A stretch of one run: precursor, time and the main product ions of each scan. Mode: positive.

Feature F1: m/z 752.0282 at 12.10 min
377.2453 <25> | 409.2664 <25> | 438.2870 <27> | 438.7915 <25> | 447.2910 <25> | 467.3138 <24> | 473.9801 <29> | 474.3128 <21> | 496.3351 <32> | 496.8285 <23> | 525.3501 <21> | 554.3706 <33> | 554.8715 <28> | 583.3927 <41> | 612.4113 <32> | 615.4962 <100> | 616.5034 <33> | 641.4345 <41> | 641.9344 <21> | 670.4572 <31> | 670.9584 <23> | 699.4791 <22> | 737.4969 <25> | 738.5032 <29> | 738.7589 <70> | 739.0123 <67> | 739.2549 <41> | 739.5056 <25>

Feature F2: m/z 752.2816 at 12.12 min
186.1247 <33> | 389.2524 <28> | 409.2672 <49> | 409.7708 <36> | 438.2872 <37> | 438.7863 <40> | 447.2916 <30> | 467.3121 <74> | 467.8165 <29> | 493.3283 <42> | 496.3294 <39> | 512.6767 <34> | 525.3476 <70> | 554.3732 <40> | 554.8694 <27> | 583.3911 <52> | 612.4172 <27> | 612.9126 <30> | 615.4980 <46> | 621.4185 <28> | 641.4323 <40> | 641.9313 <39> | 670.4482 <35> | 738.5081 <58> | 738.7571 <100> | 739.0071 <61> | 739.2703 <30> | 739.7656 <35>

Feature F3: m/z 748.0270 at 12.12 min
157.1036 <37> | 186.1255 <57> | 313.1956 <52> | 371.2381 <39> | 380.2498 <52> | 409.2640 <100> | 415.9390 <61> | 416.2746 <39> | 435.2905 <39> | 438.2884 <65> | 438.7846 <46> | 447.2867 <36> | 467.3092 <70> | 473.9793 <43> | 474.3167 <60> | 493.6644 <58> | 496.3227 <70> | 513.0115 <36> | 525.3468 <64> | 525.8520 <36> | 554.3768 <55> | 554.8755 <56> | 583.3953 <57> | 583.8994 <36> | 612.4141 <61> | 621.4221 <36> | 641.4324 <63> | 699.9834 <53>

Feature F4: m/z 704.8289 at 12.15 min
380.2489 <86> | 409.2576 <95> | 410.2709 <82> | 438.2885 <77> | 467.3033 <89> | 467.8153 <95> | 496.3311 <77> | 525.3420 <68> | 607.3955 <94> | 621.4219 <68> | 679.4656 <100> | 690.1487 <77>

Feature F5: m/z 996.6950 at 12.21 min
117.0895 <6> | 438.2882 <9> | 496.3290 <6> | 525.3554 <5> | 554.3650 <11> | 555.3672 <4> | 583.3882 <11> | 583.8918 <8> | 613.4180 <7> | 670.4561 <5> | 757.5120 <5> | 853.5822 <6> | 977.0107 <7> | 977.3469 <14> | 996.6934 <100>

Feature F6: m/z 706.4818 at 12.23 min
157.1037 <1> | 158.9606 <3> | 342.2220 <1> | 409.2636 <2> | 423.2632 <1> | 438.2970 <3> | 447.2947 <2> | 467.3084 <4> | 505.3217 <2> | 525.3485 <1> | 563.3726 <2> | 706.4838 <100>

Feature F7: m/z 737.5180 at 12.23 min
157.1020 <32> | 380.2472 <56> | 389.2531 <32> | 409.2711 <58> | 435.2878 <34> | 438.2870 <100> | 438.7898 <39> | 454.9658 <31> | 467.3121 <47> | 467.8097 <43> | 473.9795 <41> | 474.3126 <38> | 496.3260 <84> | 496.8280 <52> | 525.3483 <86> | 525.8506 <41> | 554.3726 <97> | 554.8708 <59> | 555.3750 <33> | 583.3897 <51> | 584.8979 <35> | 612.4144 <94> | 641.4329 <30> | 641.9360 <42> | 670.4529 <69> | 670.9538 <46> | 699.4822 <42> | 737.5096 <43>

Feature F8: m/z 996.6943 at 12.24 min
99.0820 <3> | 117.0877 <3> | 175.1358 <4> | 409.2640 <5> | 438.2912 <8> | 467.3118 <5> | 467.8115 <4> | 496.3219 <4> | 525.3557 <6> | 525.8619 <3> | 554.3657 <3> | 554.8718 <4> | 583.3957 <4> | 583.8996 <4> | 612.4148 <3> | 612.9001 <4> | 641.4392 <4> | 670.4478 <5> | 699.4691 <6> | 728.4989 <4> | 758.0198 <4> | 977.0265 <5> | 977.3430 <5> | 977.6794 <9> | 978.0109 <3> | 978.3494 <5> | 996.6918 <100>

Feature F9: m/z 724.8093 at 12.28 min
137.1058 <8> | 389.2485 <8> | 423.2719 <8> | 496.3302 <10> | 510.3223 <8> | 568.8893 <8> | 685.4314 <89> | 686.4369 <40> | 687.4472 <11> | 706.1531 <19> | 706.4852 <17> | 709.4937 <8> | 709.8174 <10> | 710.1592 <11> | 721.5123 <11> | 724.8109 <100>

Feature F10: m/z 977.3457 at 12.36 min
87.0433 <3> | 117.0890 <2> | 175.1337 <2> | 186.1258 <2> | 389.2515 <2> | 409.2356 <2> | 409.2651 <4> | 438.2852 <3> | 438.7897 <2> | 467.3032 <3> | 467.8181 <3> | 496.3331 <3> | 496.8356 <2> | 525.3539 <3> | 525.8521 <4> | 554.8724 <3> | 583.3926 <4> | 583.8948 <3> | 612.4222 <3> | 612.9150 <3> | 641.4348 <4> | 670.4537 <5> | 670.9619 <2> | 698.9766 <2> | 699.4765 <4> | 699.9777 <4> | 975.6917 <2> | 977.3456 <100>

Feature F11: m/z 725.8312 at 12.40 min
176.0648 <7> | 203.0566 <7> | 331.2307 <6> | 447.2975 <7> | 467.3097 <6> | 685.4307 <44> | 686.4409 <21> | 687.4429 <9> | 723.9946 <6> | 724.2521 <7> | 725.8269 <100>

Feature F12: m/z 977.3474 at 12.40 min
117.0899 <3> | 157.1210 <3> | 175.1329 <4> | 389.2502 <3> | 409.2648 <3> | 409.7720 <2> | 467.2980 <3> | 496.3348 <7> | 525.3480 <6> | 554.3647 <4> | 554.8730 <5> | 583.3930 <3> | 583.9014 <5> | 612.4158 <4> | 641.4281 <6> | 641.9362 <5> | 670.9588 <3> | 699.4797 <4> | 699.9714 <3> | 728.4940 <3> | 758.0268 <3> | 787.5530 <3> | 795.5490 <3> | 969.6592 <3> | 975.6906 <3> | 977.3456 <100>

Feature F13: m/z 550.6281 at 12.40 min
135.0028 <5> | 550.6297 <100>

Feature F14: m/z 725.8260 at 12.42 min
108.0816 <4> | 158.9615 <6> | 175.1336 <4> | 186.1254 <8> | 226.9523 <4> | 438.2883 <4> | 447.2958 <6> | 467.3110 <5> | 525.3425 <5> | 685.4370 <34> | 686.4411 <17> | 687.4361 <5> | 709.4854 <4> | 710.1429 <5> | 725.8295 <100>

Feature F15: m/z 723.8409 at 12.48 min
135.0013 <14> | 226.9467 <14> | 380.2516 <22> | 380.7452 <16> | 438.2849 <16> | 496.8382 <14> | 554.8866 <16> | 685.4447 <100> | 686.4421 <36> | 687.4358 <13>

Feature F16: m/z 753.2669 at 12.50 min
380.2480 <2> | 409.2667 <3> | 435.2834 <2> | 438.2879 <4> | 454.9696 <2> | 467.3082 <3> | 473.9812 <2> | 493.3284 <2> | 496.3281 <3> | 512.6698 <2> | 525.3495 <5> | 525.8542 <3> | 554.3698 <3> | 554.8713 <2> | 583.3952 <4> | 612.4153 <3> | 612.9194 <3> | 641.4319 <4> | 670.4580 <3> | 670.9600 <2> | 699.4800 <2> | 699.9749 <2> | 737.5006 <2> | 738.5090 <2> | 738.7515 <2> | 739.0087 <2> | 739.2571 <2> | 753.2664 <100>

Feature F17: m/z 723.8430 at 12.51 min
371.2401 <11> | 380.2469 <17> | 409.7700 <11> | 447.3076 <10> | 467.3063 <15> | 496.3354 <14> | 563.3837 <14> | 621.4189 <12> | 679.4605 <15> | 685.4376 <100> | 686.4518 <27> | 720.2482 <12> | 720.7115 <10>

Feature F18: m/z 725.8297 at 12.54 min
157.1030 <2> | 176.0674 <2> | 351.2235 <2> | 380.2544 <2> | 409.2695 <4> | 409.7672 <2> | 438.2899 <2> | 467.3060 <2> | 496.3310 <3> | 496.8322 <1> | 505.3382 <1> | 525.3512 <2> | 554.3724 <2> | 583.8889 <2> | 685.4375 <17> | 686.4387 <7> | 687.4405 <3> | 724.2363 <2> | 725.8311 <100>

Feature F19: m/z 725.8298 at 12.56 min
81.0315 <1> | 175.1353 <2> | 186.1214 <2> | 409.2611 <3> | 438.2902 <2> | 447.2946 <2> | 467.3110 <3> | 467.8133 <2> | 496.3203 <1> | 496.8182 <2> | 525.3507 <2> | 525.8542 <2> | 563.3724 <2> | 583.4128 <2> | 621.3890 <1> | 685.4384 <16> | 686.4401 <6> | 687.4456 <1> | 725.8296 <100>

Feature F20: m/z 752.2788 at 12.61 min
186.1249 <36> | 351.2256 <52> | 371.2394 <31> | 380.2460 <67> | 409.2679 <95> | 435.2818 <35> | 438.2849 <63> | 454.9672 <34> | 467.3093 <74> | 474.3120 <34> | 493.3267 <32> | 496.3270 <92> | 496.8339 <35> | 525.3503 <71> | 554.3702 <100> | 554.8737 <69> | 583.3911 <49> | 612.4136 <83> | 612.9108 <42> | 641.4344 <59> | 641.9334 <46> | 670.4612 <66> | 670.9605 <31> | 699.4757 <50> | 699.9776 <34> | 728.5045 <31> | 737.4990 <53> | 738.5068 <31>

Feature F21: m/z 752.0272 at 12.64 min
380.2483 <42> | 389.2508 <37> | 409.2651 <68> | 416.2747 <35> | 435.2845 <37> | 438.2902 <100> | 438.7905 <39> | 447.2913 <42> | 467.3072 <57> | 473.9817 <45> | 474.3159 <45> | 493.3309 <39> | 496.3284 <66> | 525.3511 <64> | 525.8529 <56> | 554.3702 <59> | 554.8713 <59> | 583.3911 <77> | 583.8947 <74> | 612.4126 <49> | 612.9177 <46> | 641.4338 <81> | 670.4536 <50> | 699.4766 <37> | 699.9828 <42> | 728.5014 <53> | 737.5018 <37> | 738.5076 <38>

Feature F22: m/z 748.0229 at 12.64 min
380.2461 <67> | 409.2664 <50> | 415.9388 <51> | 416.2719 <36> | 435.2887 <43> | 438.2846 <61> | 447.2945 <47> | 454.9694 <61> | 467.3043 <54> | 473.9787 <48> | 496.3293 <64> | 496.8353 <38> | 512.6752 <35> | 525.3513 <61> | 525.8566 <37> | 554.3746 <55> | 554.8720 <40> | 583.3868 <63> | 583.8958 <39> | 612.4138 <66> | 641.4361 <47> | 641.9412 <44> | 670.4606 <33> | 725.8295 <51> | 726.1675 <42> | 744.4969 <100> | 744.8265 <94> | 745.1544 <48>

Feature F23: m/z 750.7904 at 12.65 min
186.1227 <43> | 380.2468 <79> | 389.2537 <42> | 396.9300 <45> | 409.2674 <61> | 409.7715 <42> | 415.9410 <67> | 435.2850 <62> | 438.2865 <90> | 438.7899 <43> | 454.9660 <69> | 467.3076 <69> | 473.9817 <88> | 474.3170 <93> | 496.3287 <83> | 512.6732 <44> | 513.0103 <48> | 525.3522 <92> | 532.3597 <45> | 554.3708 <100> | 583.3931 <68> | 612.4130 <82> | 612.9170 <56> | 641.4293 <69> | 641.9374 <48> | 670.4546 <65> | 699.4755 <46> | 725.4933 <40>

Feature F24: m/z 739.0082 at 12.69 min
117.0909 <3> | 186.1220 <4> | 380.2492 <5> | 409.2613 <6> | 415.9385 <4> | 438.2892 <4> | 438.7970 <3> | 439.2698 <2> | 447.2939 <3> | 467.3105 <6> | 467.8112 <3> | 493.3307 <5> | 493.6572 <4> | 496.3266 <3> | 497.3305 <3> | 525.3451 <7> | 554.3651 <5> | 583.3967 <4> | 583.8969 <4> | 612.9255 <3> | 641.4277 <5> | 641.9194 <3> | 670.4549 <3> | 670.9520 <3> | 728.5056 <3> | 735.4926 <3> | 737.5070 <4> | 739.0068 <100>

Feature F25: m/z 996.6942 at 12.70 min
99.0799 <3> | 117.0927 <3> | 247.8364 <2> | 380.2435 <3> | 409.2682 <5> | 438.2894 <4> | 438.7929 <3> | 447.2921 <3> | 496.3359 <4> | 525.3545 <6> | 525.8492 <4> | 554.3765 <5> | 554.8741 <3> | 583.4032 <2> | 583.8960 <4> | 612.4130 <5> | 641.4401 <4> | 641.9319 <3> | 670.4466 <3> | 670.9585 <4> | 671.4487 <3> | 699.4763 <4> | 728.4971 <3> | 728.9915 <3> | 758.5261 <3> | 853.5780 <3> | 977.3499 <4> | 996.6926 <100>

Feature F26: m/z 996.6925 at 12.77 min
99.0810 <2> | 175.1344 <2> | 307.2671 <2> | 380.2462 <3> | 409.2609 <4> | 438.2893 <3> | 438.7933 <2> | 467.3071 <3> | 496.3278 <4> | 525.3557 <3> | 554.3671 <6> | 554.8656 <2> | 612.4106 <3> | 612.9157 <3> | 641.4264 <3> | 641.9410 <3> | 670.4559 <3> | 670.9528 <2> | 699.4713 <3> | 699.9704 <2> | 700.4688 <2> | 729.0050 <3> | 757.5056 <3> | 758.0294 <2> | 786.5397 <2> | 853.5811 <2> | 995.0510 <2> | 996.6920 <100>

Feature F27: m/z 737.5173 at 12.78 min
108.0870 <62> | 117.0915 <50> | 226.9480 <63> | 233.1769 <65> | 351.2255 <65> | 371.2419 <81> | 389.2563 <67> | 409.2600 <54> | 438.2859 <69> | 438.7892 <72> | 454.9694 <58> | 467.3085 <70> | 467.8161 <90> | 496.3382 <97> | 496.8332 <72> | 505.3298 <53> | 513.3364 <58> | 525.3444 <96> | 554.3781 <56> | 555.3793 <59> | 583.3918 <64> | 612.4126 <86> | 670.4451 <93> | 671.4686 <63> | 699.4807 <57> | 700.4817 <65> | 728.5035 <54> | 735.4616 <100>

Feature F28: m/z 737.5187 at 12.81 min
226.9551 <45> | 342.7217 <28> | 380.2418 <53> | 409.2701 <57> | 435.2844 <30> | 438.2868 <29> | 454.9675 <34> | 467.3105 <34> | 473.9774 <34> | 487.3306 <40> | 496.3247 <51> | 497.3364 <32> | 525.3490 <100> | 525.8475 <58> | 554.3636 <52> | 554.8806 <44> | 583.4014 <47> | 583.8991 <55> | 584.3939 <35> | 612.4273 <42> | 612.9122 <29> | 670.9498 <28> | 679.4658 <32> | 699.9865 <28> | 728.4983 <26> | 729.0042 <37> | 735.4492 <41>

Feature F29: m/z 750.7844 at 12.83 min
380.2462 <77> | 409.2665 <88> | 415.9391 <65> | 435.2881 <56> | 438.2902 <54> | 438.7893 <45> | 454.9661 <45> | 467.3022 <84> | 473.9825 <74> | 474.3185 <57> | 493.3310 <77> | 493.6608 <71> | 496.3289 <100> | 496.8286 <58> | 512.6703 <50> | 513.0107 <47> | 525.3483 <98> | 525.8475 <49> | 532.0248 <43> | 554.3690 <75> | 583.3931 <94> | 612.4091 <60> | 612.9144 <48> | 641.4348 <52> | 670.4529 <57> | 699.4766 <50> | 728.4996 <53> | 737.4975 <45>

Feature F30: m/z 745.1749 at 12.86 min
175.1345 <6> | 186.1257 <6> | 313.1991 <6> | 380.2474 <8> | 389.2477 <6> | 409.2660 <16> | 409.7695 <8> | 415.9392 <6> | 435.2872 <10> | 438.2921 <15> | 438.7853 <7> | 447.2939 <10> | 454.9663 <7> | 467.3118 <8> | 467.8182 <7> | 473.9801 <8> | 474.3180 <7> | 487.3244 <6> | 493.3360 <6> | 496.3236 <9> | 525.3483 <9> | 554.3732 <8> | 554.8768 <7> | 563.3785 <6> | 583.3940 <10> | 583.8945 <8> | 670.9603 <6> | 745.1795 <100>

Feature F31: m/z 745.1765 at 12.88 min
99.0814 <5> | 117.0900 <7> | 157.1042 <5> | 175.1313 <7> | 351.2235 <6> | 371.2448 <5> | 380.2491 <10> | 389.2529 <8> | 409.2647 <10> | 435.2866 <10> | 438.2853 <8> | 438.7854 <6> | 447.2952 <8> | 467.3076 <5> | 467.8115 <6> | 473.9807 <7> | 493.3279 <9> | 496.3300 <8> | 505.3355 <7> | 512.6766 <6> | 513.0096 <6> | 554.3761 <7> | 554.8666 <7> | 583.3902 <5> | 584.3973 <5> | 612.4146 <6> | 670.4580 <5> | 745.1788 <100>

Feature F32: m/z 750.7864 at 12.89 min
389.2534 <42> | 409.2654 <100> | 415.9393 <75> | 435.2866 <46> | 438.2891 <95> | 447.2971 <51> | 454.9679 <60> | 467.3076 <72> | 473.9794 <61> | 474.3148 <81> | 493.3281 <60> | 493.6624 <59> | 496.3334 <79> | 496.8308 <43> | 512.6756 <67> | 513.0099 <42> | 525.3506 <88> | 525.8544 <42> | 532.0179 <48> | 532.3546 <43> | 554.3720 <96> | 583.3900 <66> | 583.8918 <61> | 612.4133 <49> | 612.9150 <46> | 641.4367 <74> | 699.4784 <53> | 737.5057 <59>

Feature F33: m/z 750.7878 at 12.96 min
380.2467 <60> | 409.2677 <95> | 415.9383 <69> | 416.2775 <54> | 435.2857 <100> | 438.2897 <85> | 454.9685 <54> | 467.3103 <75> | 467.8122 <62> | 473.9830 <76> | 474.3165 <59> | 493.3328 <66> | 493.6640 <61> | 496.3284 <76> | 513.0142 <47> | 525.3521 <81> | 525.8536 <52> | 554.3729 <76> | 554.8757 <68> | 583.3940 <72> | 583.8949 <65> | 612.4133 <80> | 612.9145 <67> | 641.4372 <83> | 641.9340 <45> | 670.4578 <53> | 670.9607 <75> | 699.4786 <50>

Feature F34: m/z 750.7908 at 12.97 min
380.2458 <66> | 409.2678 <93> | 415.9371 <73> | 416.2745 <64> | 435.2874 <98> | 438.2864 <72> | 454.9690 <61> | 467.3100 <82> | 467.8099 <54> | 473.9789 <76> | 474.3156 <50> | 493.3252 <87> | 493.6610 <58> | 496.3275 <94> | 525.3507 <83> | 525.8520 <61> | 526.3535 <56> | 532.0220 <60> | 554.3683 <87> | 554.8796 <61> | 583.3928 <100> | 583.8929 <51> | 612.4147 <87> | 612.9175 <64> | 641.4363 <80> | 670.4586 <56> | 670.9573 <55> | 699.4733 <54>

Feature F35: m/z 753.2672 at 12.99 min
380.2438 <2> | 389.2485 <2> | 409.2659 <3> | 415.9385 <3> | 435.2844 <2> | 438.2892 <4> | 438.7882 <2> | 467.3082 <3> | 467.8100 <2> | 473.9760 <2> | 493.3235 <2> | 496.3306 <4> | 496.8337 <2> | 525.3500 <5> | 554.3701 <3> | 583.3909 <3> | 583.8960 <3> | 612.4113 <3> | 612.9138 <3> | 641.4333 <4> | 641.9313 <2> | 670.4508 <3> | 670.9498 <3> | 699.4730 <2> | 699.9751 <2> | 728.4936 <2> | 737.4995 <2> | 753.2668 <100>

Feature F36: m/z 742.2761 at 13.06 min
108.0855 <19> | 117.0921 <17> | 175.1320 <18> | 186.1225 <17> | 233.1766 <14> | 380.2478 <20> | 389.2513 <14> | 409.2661 <16> | 409.7708 <17> | 438.2859 <24> | 447.2933 <27> | 467.8115 <14> | 496.8306 <19> | 505.3385 <15> | 525.3549 <18> | 554.3657 <18> | 563.3782 <15> | 583.3890 <18> | 583.8914 <15> | 612.4161 <17> | 641.9390 <15> | 679.4610 <13> | 738.5067 <27> | 738.7560 <100> | 739.0102 <87> | 739.2568 <92> | 739.5113 <48> | 739.7651 <30>

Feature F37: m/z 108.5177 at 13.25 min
57.9376 <57> | 72.9385 <17> | 87.0046 <24> | 88.0053 <37> | 90.9497 <36> | 96.0093 <28> | 97.0108 <57> | 99.9475 <100> | 100.9459 <14> | 101.9486 <22> | 105.0190 <15> | 106.0143 <15>

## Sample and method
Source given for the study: food fermentation metagenome
Instrument: maXis
Preparation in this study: Standard ethanol extraction; C18 reversed-phase UHPLC, Bruker maXis Impact QTOF, positive polarity LC-MS/MS.
Food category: Fruit_or_vegetable_smoothie_mixtures_probiotic
Method: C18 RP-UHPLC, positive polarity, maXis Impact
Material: probiotic super smoothie
Extract: ethanol
Title: GFOP - Food - Plate18 fermentedLQ
Tags: Global FoodOmics, GFOP, food, fermented, liquid, beverage
MassIVE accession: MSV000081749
